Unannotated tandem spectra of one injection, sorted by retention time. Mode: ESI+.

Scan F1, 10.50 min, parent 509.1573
- dominant: 281.083,251.070
- intermediate: 507.343,507.174,299.094,269.079,267.096,265.080,258.936,211.045,203.034,177.091,163.069,133.087

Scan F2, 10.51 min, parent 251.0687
- dominant: 251.068,195.063
- intermediate: 227.846,195.041,193.124,189.970,186.968,177.039,105.029
- minor: 179.064

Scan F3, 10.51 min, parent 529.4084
- dominant: 529.409
- minor: 526.430,488.266,414.730,299.098,287.764,258.082,237.114,207.100,202.087,183.031,161.138,132.065,123.042

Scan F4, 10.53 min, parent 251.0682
- dominant: 251.069
- intermediate: 246.166,225.150,221.890,210.221,206.091,203.068,195.066,155.042,142.078,123.041,119.078,95.084,84.081

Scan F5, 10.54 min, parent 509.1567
- dominant: 281.080,251.068
- intermediate: 507.335,507.297,507.183,443.230,396.744,299.089,282.082,281.043,267.101,266.090,265.086,252.078

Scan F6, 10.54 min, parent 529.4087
- dominant: 529.406,527.242
- intermediate: 527.393,527.344,514.344,486.588,364.222,267.196,267.128,267.103,254.160,251.067,179.073,97.066

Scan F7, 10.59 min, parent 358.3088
- dominant: 358.311
- intermediate: 356.327,341.350,287.029,281.068,265.098,239.103,213.067,197.110,185.084,163.146,137.130,107.968,85.102

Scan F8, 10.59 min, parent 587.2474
- dominant: 587.248,358.306
- intermediate: 585.414,359.311,349.136,345.236,331.183,327.154,319.220,281.076,265.090,239.063,225.054,160.090

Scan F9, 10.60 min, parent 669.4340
- dominant: 669.429,667.449,667.382,565.239,507.179,469.341,350.153,349.142,345.242,243.177
- intermediate: 667.309,649.500,411.112,335.184

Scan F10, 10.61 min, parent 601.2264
- dominant: 601.222,267.065
- intermediate: 599.510,599.296,598.352,359.308,345.247,281.080,243.173,226.030,197.019,169.030,145.100,133.101

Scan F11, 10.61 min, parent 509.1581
- dominant: 281.081
- intermediate: 507.384,507.337,507.176,465.349,300.095,299.094,295.153,283.255,282.082,267.099,265.084,252.070,251.070

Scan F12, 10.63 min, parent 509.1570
- dominant: 281.076,265.083
- intermediate: 507.387,507.338,507.257,507.163,467.343,299.087,282.080,269.073,252.072,251.067,219.133,121.102

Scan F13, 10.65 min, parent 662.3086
- dominant: 662.304,500.167
- intermediate: 660.454,501.192,432.100,403.196,362.074,268.061,267.074,257.062,228.135,173.137,148.085,121.024

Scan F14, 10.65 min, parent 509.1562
- dominant: 507.342,507.179,281.079,265.084,251.070
- intermediate: 507.378,507.296,465.375,447.378,283.264,282.067,177.050,136.036,123.042

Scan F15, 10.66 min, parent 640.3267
- dominant: 640.327,397.255,396.253,203.069,166.050
- intermediate: 637.376,398.246,328.184,187.036,175.037,161.130,122.032,121.029,119.084

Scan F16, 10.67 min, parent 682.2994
- dominant: 682.296,441.373,302.104
- intermediate: 571.169,368.152,337.269,312.089,287.076,286.073,262.260,258.076,245.116,231.066,184.069

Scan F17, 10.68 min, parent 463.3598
- dominant: 463.355,461.349,443.387,428.357,427.355
- intermediate: 461.417,445.366,423.328,381.359,371.335,341.332,315.243,219.149,97.064

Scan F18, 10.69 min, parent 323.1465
- dominant: 323.149,299.094,297.110,294.075,290.697,290.199,281.081,279.190,279.143,259.098,255.066
- intermediate: 282.077,265.114,258.173

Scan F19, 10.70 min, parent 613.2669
- dominant: 613.264
- intermediate: 553.248,527.257,526.264,498.255,451.206,425.196,400.195,395.227,392.196,347.130,177.055,133.102,79.055

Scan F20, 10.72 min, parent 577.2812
- dominant: 577.281,561.290,349.140
- intermediate: 549.281,461.207,448.216,447.222,433.237,433.205,421.230,420.224,419.232,391.191,390.179

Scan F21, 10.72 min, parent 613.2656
- dominant: 613.266,527.260,353.305,177.058
- intermediate: 611.481,553.291,553.222,526.258,451.210,426.196,379.203,354.178,313.149,153.021

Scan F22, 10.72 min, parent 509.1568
- dominant: 467.349,281.079,251.068
- intermediate: 507.392,507.291,507.192,466.350,368.719,299.091,269.075,266.092,265.082,259.099,229.086

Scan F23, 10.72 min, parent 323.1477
- dominant: 323.147,281.077
- intermediate: 299.097,297.117,282.078,271.093,257.082,255.063,253.083,241.051,239.072,207.118,129.068,119.087

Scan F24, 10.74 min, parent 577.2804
- dominant: 577.280,561.286,349.137
- intermediate: 574.368,549.293,461.228,461.200,460.228,433.264,406.215,405.211,376.167,350.144,163.148

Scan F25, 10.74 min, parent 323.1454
- dominant: 323.148,281.076,241.049,239.068
- intermediate: 299.089,285.112,282.080,271.094,269.070,261.899,253.086,227.063,213.053,211.077

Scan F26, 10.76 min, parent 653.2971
- dominant: 653.296
- intermediate: 650.425,635.307,594.169,575.268,566.303,549.280,495.149,452.217,421.239,412.251,327.158,304.912,163.147

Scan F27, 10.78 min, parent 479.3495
- dominant: 479.352
- intermediate: 477.338,269.078,251.067
- minor: 477.399,476.348,461.357,407.167,252.069,168.065,156.084,138.099,116.946,83.090

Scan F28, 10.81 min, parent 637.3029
- dominant: 637.305,559.270
- intermediate: 619.294,587.268,561.277,560.274,503.246,486.199,476.223,459.218,421.238,407.224
- minor: 620.299,485.242

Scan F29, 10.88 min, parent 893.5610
- dominant: 893.561
- intermediate: 876.558,875.549,747.465,605.361
- minor: 877.554,748.465,661.397,615.380,606.376,588.358,587.353,548.327,547.318

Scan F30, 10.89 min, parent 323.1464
- dominant: 323.144,281.075,255.067,241.050,239.068
- intermediate: 321.178,321.133,285.282,271.095,244.067,227.069,213.054,183.080,160.128

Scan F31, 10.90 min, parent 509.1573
- dominant: 507.378,507.175,281.080,251.067
- intermediate: 506.396,443.318,363.188,299.084,283.263,282.080,265.089,252.075,181.084,137.057

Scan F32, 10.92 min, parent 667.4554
- dominant: 667.456,665.493
- intermediate: 665.425,664.491,664.439,594.160,508.189,507.184,389.238,349.139,345.244,333.204,317.208,197.080

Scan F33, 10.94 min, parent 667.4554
- dominant: 667.455,665.432,665.326,345.251
- intermediate: 665.497,665.375,664.437,655.522,444.237,389.235,349.154,333.216,295.155,107.084

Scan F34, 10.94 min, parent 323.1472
- dominant: 323.148,285.281,282.088,281.077,271.097,255.062,241.050,239.072
- intermediate: 299.086,285.115,259.091,213.054,211.068,117.092

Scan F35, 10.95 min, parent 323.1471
- dominant: 323.147,285.111,281.079,241.051
- intermediate: 297.118,282.081,271.101,267.270,255.066,253.090,239.069,227.067,213.057,211.077

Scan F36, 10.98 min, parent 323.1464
- dominant: 323.147,281.080,271.092,255.065,239.074
- intermediate: 261.885,259.091,253.088,241.051,217.050,213.055,211.076,153.055,140.157

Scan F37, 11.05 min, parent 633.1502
- dominant: 633.149,631.455,137.059
- intermediate: 613.450,445.114,338.098,337.279,295.180,278.188,277.181,249.186,225.041,224.064,95.085

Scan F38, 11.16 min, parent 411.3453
- dominant: 411.343
- intermediate: 409.353,409.209,391.218,390.277,295.230,271.116,221.115,210.124,181.084,177.177,160.095,123.043,95.090

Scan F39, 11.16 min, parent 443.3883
- dominant: 443.391,441.251,441.207,418.116,237.103,191.178,149.136,147.117,123.118,110.103,109.101
- intermediate: 433.675,243.075,138.873

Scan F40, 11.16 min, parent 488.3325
- dominant: 488.333
- intermediate: 486.405,447.314,401.160,399.292,259.093,229.090,229.044,228.077,211.140,163.072,131.050,123.081,83.087

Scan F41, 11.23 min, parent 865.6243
- dominant: 865.623
- intermediate: 643.286,622.306,621.298
- minor: 863.557,862.600,677.245,644.296,291.108,243.029,237.043,218.124,214.123,179.065

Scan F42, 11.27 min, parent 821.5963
- dominant: 821.593
- intermediate: 485.361,483.344
- minor: 818.644,818.593,817.656,595.358,484.347,482.369,481.361,360.323,278.140,233.117,99.082

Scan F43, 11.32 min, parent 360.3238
- dominant: 360.322
- intermediate: 357.653,320.778,268.012,259.168
- minor: 336.018,301.201,287.056,286.023,216.108,149.136,120.071,112.046,94.073

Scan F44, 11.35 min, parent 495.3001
- dominant: 495.302,493.366
- minor: 452.434,440.117,383.189,344.137,267.102,265.087,251.093,189.875,179.066,169.048,161.134,81.069

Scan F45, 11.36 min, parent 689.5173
- dominant: 689.519
- minor: 687.480,686.424,591.507,550.519,459.436,423.366,419.316,376.348,336.291,241.056,229.089,226.167,171.098

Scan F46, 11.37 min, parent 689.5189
- dominant: 689.516
- minor: 687.490,686.435,551.515,550.513,546.510,522.346,423.234,380.091,349.136,229.084,229.050,151.073,133.099

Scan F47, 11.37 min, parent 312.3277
- dominant: 312.327
- intermediate: 83.088
- minor: 279.123,257.085,243.067,243.036,229.085,224.100,223.063,200.042,145.146,139.990,123.080,114.088

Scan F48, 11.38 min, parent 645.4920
- dominant: 645.493
- intermediate: 643.455,643.291,519.402
- minor: 642.361,627.476,563.427,520.400,417.366,311.115,230.017,176.148,141.090,95.086

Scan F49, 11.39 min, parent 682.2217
- dominant: 682.221,624.200,623.206,622.200,494.150
- intermediate: 625.207,523.140,522.140,521.136,520.126,506.117,496.153,495.152,492.101

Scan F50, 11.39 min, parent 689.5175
- dominant: 689.520,687.485,626.209
- intermediate: 686.237,627.215,526.148,510.130,498.155,497.153,496.148,481.137,369.135,349.141,193.118

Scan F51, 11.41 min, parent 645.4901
- dominant: 645.490
- intermediate: 643.288,335.183
- minor: 643.454,589.450,519.406,413.204,403.192,391.207,337.189,313.270,175.108,147.120,123.044

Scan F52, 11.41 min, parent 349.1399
- dominant: 349.142
- intermediate: 347.137,291.157,264.162
- minor: 251.122,249.733,247.126,234.991,226.010,217.085,201.165,181.052,131.083,81.071

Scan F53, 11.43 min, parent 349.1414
- dominant: 349.141
- minor: 347.184,334.208,302.039,301.052,292.158,209.162,171.048,144.011,136.116,125.061,119.083,111.115,107.083

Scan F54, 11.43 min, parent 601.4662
- dominant: 601.466
- intermediate: 599.447,599.266,598.447
- minor: 599.484,598.326,540.426,521.391,345.243,243.170,239.184,209.076,179.065,173.129

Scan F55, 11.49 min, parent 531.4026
- dominant: 531.402
- intermediate: 504.468,262.253
- minor: 529.422,516.468,485.359,316.913,270.090,267.119,263.257,259.126,225.076,123.039,99.044

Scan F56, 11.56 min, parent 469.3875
- dominant: 469.388
- intermediate: 467.384,467.351,467.253,467.182,403.226,377.253,290.219,289.215,273.251,217.116,185.121,181.084,123.115

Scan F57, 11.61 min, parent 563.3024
- dominant: 563.303,561.453,561.426
- intermediate: 560.314,560.141,543.455,518.361,447.215,435.273,309.235,265.140,229.088,215.181,161.132

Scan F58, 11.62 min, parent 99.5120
- dominant: 97.010,88.005
- intermediate: 92.949,79.997,79.000

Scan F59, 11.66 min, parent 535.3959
- dominant: 535.397
- intermediate: 281.078
- minor: 533.456,533.414,533.251,532.405,519.413,417.323,371.093,313.278,283.280,282.274,281.173,257.246

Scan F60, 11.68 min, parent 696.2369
- dominant: 696.233,624.198,623.202,622.198,573.489,494.149
- intermediate: 625.198,574.485,522.127,520.133,506.114,496.149,419.235,363.213

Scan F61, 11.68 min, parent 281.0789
- dominant: 281.079
- intermediate: 265.252,258.075,247.243,238.107,221.172,191.067,167.916,163.145,140.960,131.067,100.077,99.076,90.978

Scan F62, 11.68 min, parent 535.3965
- dominant: 535.393,281.075
- intermediate: 533.356,532.462,407.198,330.180,311.292,299.096,282.277,281.178,220.172,163.146,137.058,123.040

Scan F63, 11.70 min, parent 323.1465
- dominant: 323.147,297.112,281.079,271.098,241.050,239.075
- intermediate: 321.212,321.160,282.082,265.066,261.896,253.090,213.054,152.069

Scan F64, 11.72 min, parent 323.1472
- dominant: 323.145,281.079
- intermediate: 311.126,299.088,297.107,271.095,261.894,253.085,241.045,239.098,227.071,213.050,212.096,155.084

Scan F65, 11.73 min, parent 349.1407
- dominant: 349.140
- intermediate: 347.244,347.194,334.059,293.044,265.143,213.052,184.172,175.040,165.089,139.038,124.046,114.127,97.104

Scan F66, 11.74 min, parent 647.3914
- dominant: 647.393,645.472
- intermediate: 645.415,645.345,327.147,123.079
- minor: 629.493,627.490,236.245,197.085,186.895,147.124,137.057,109.099

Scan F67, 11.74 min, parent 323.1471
- dominant: 323.149,281.082,239.071
- intermediate: 321.146,299.096,297.113,282.081,255.064,241.046,217.049,213.056,187.040,183.076,155.088

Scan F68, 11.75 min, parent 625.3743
- dominant: 625.375
- intermediate: 623.351,497.417,119.086
- minor: 623.410,623.030,622.307,622.036,498.414,477.233,445.118,355.064,223.061,123.040

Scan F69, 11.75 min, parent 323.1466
- dominant: 323.147,281.083,255.063
- intermediate: 299.084,297.110,271.096,265.110,261.899,259.092,247.782,241.047,239.066,227.074,177.092

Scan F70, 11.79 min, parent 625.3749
- dominant: 625.377
- minor: 623.479,623.339,623.306,622.310,622.025,562.291,497.420,461.223,381.149,183.048,123.042,109.102,83.084

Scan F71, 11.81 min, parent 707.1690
- dominant: 707.168
- intermediate: 705.509,299.069
- minor: 465.268,373.106,372.099,309.129,276.270,268.997,264.266,227.028,225.049,223.063,181.081

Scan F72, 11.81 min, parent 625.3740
- dominant: 625.374
- intermediate: 622.019
- minor: 623.356,622.309,605.480,562.286,554.326,497.416,349.245,339.144,275.149,163.149,157.099,123.045

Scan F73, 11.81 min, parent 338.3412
- dominant: 338.339,321.321
- intermediate: 318.198,303.301,269.275,226.205,223.089,212.201,176.013,149.141,123.117,111.112,97.102,83.085

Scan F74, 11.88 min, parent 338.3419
- dominant: 338.345
- intermediate: 336.276,321.319,303.302,209.081,163.155,142.125,139.152,121.099,119.091,111.116,83.087,81.069,79.054

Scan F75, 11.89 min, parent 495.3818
- dominant: 495.378,267.098
- intermediate: 493.454,493.316,493.242,451.352,419.186,413.817,368.175,312.237,265.083,191.068,137.136,123.044

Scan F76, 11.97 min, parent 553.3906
- dominant: 553.393,550.629,533.474,532.473,261.241,260.238
- intermediate: 551.626,550.461,515.471,514.462,502.471,272.252,248.238,108.083

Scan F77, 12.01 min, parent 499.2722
- dominant: 497.263,339.157,338.162,337.275,337.169,259.094,214.983,125.015,123.041,97.031
- intermediate: 263.233,197.077,97.064,85.029

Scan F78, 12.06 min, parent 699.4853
- dominant: 699.482
- intermediate: 575.504,574.490,573.491,419.239,363.215
- minor: 697.461,576.505,420.249,387.274,364.226,183.044,123.117,109.100

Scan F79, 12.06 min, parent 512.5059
- dominant: 512.505,283.263,281.081,256.265
- intermediate: 284.264,282.080,281.050,279.157,274.270,259.100,257.267,251.128,251.064,221.113

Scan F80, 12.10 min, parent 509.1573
- dominant: 507.173,299.086,283.262,282.081,281.079,256.261,251.068
- intermediate: 506.395,283.079,269.078,265.078,264.128,183.068,121.109

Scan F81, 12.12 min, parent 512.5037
- dominant: 512.507,283.264,256.264
- intermediate: 345.245,295.152,284.269,282.082,281.078,267.092,259.093,257.268,251.063,246.073,228.235

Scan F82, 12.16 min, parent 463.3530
- dominant: 463.357,461.356
- intermediate: 460.417,430.251,407.223,259.094,206.128,203.112,183.054,169.095,153.046,141.042,137.127,111.116

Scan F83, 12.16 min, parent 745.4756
- dominant: 745.471,743.447,465.230,148.999
- intermediate: 743.549,743.328,741.514,503.318,495.292,327.293,308.296,161.131,135.119,123.116

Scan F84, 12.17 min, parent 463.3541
- dominant: 463.361
- intermediate: 360.246,281.028,279.150,243.106,207.030,193.066,183.064,173.006,167.071,139.114,137.062,123.041,79.015

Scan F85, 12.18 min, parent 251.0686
- dominant: 251.068
- intermediate: 244.998,229.993,215.063,211.027,195.065,193.081,184.890,136.911,123.043,114.069,113.058,105.032,82.942

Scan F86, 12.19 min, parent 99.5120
- dominant: 97.010
- intermediate: 98.006,89.002,88.007,78.996

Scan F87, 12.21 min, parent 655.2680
- dominant: 655.266
- intermediate: 653.458,653.348,621.302,595.242,559.277,494.185,481.185,479.158,474.242,465.143,237.105,234.160,205.129

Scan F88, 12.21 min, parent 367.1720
- dominant: 367.175,365.190,365.151,307.155,237.113
- intermediate: 338.101,321.146,217.115,196.077,181.079,179.067,158.059,97.064,95.084

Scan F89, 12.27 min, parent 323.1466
- dominant: 323.146,285.115,281.081,271.100
- intermediate: 321.167,321.132,311.131,299.098,294.083,255.076,241.049,239.071,213.059,155.084

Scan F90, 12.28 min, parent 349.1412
- dominant: 349.145
- intermediate: 123.041
- minor: 347.220,347.154,346.013,275.111,249.108,243.067,223.092,214.142,211.081,155.133,125.059,83.085

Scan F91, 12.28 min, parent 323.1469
- dominant: 323.145,297.109,285.107,281.085,255.068
- intermediate: 321.152,311.128,271.098,256.071,241.043,239.073,232.012,227.045,213.054

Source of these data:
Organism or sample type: Citrus sinensis
Acquired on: maXis 4G
Preparation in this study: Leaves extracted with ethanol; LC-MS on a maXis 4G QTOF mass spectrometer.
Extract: ethanol
Material: leaf
Method: maXis 4G LC-MS
Dataset: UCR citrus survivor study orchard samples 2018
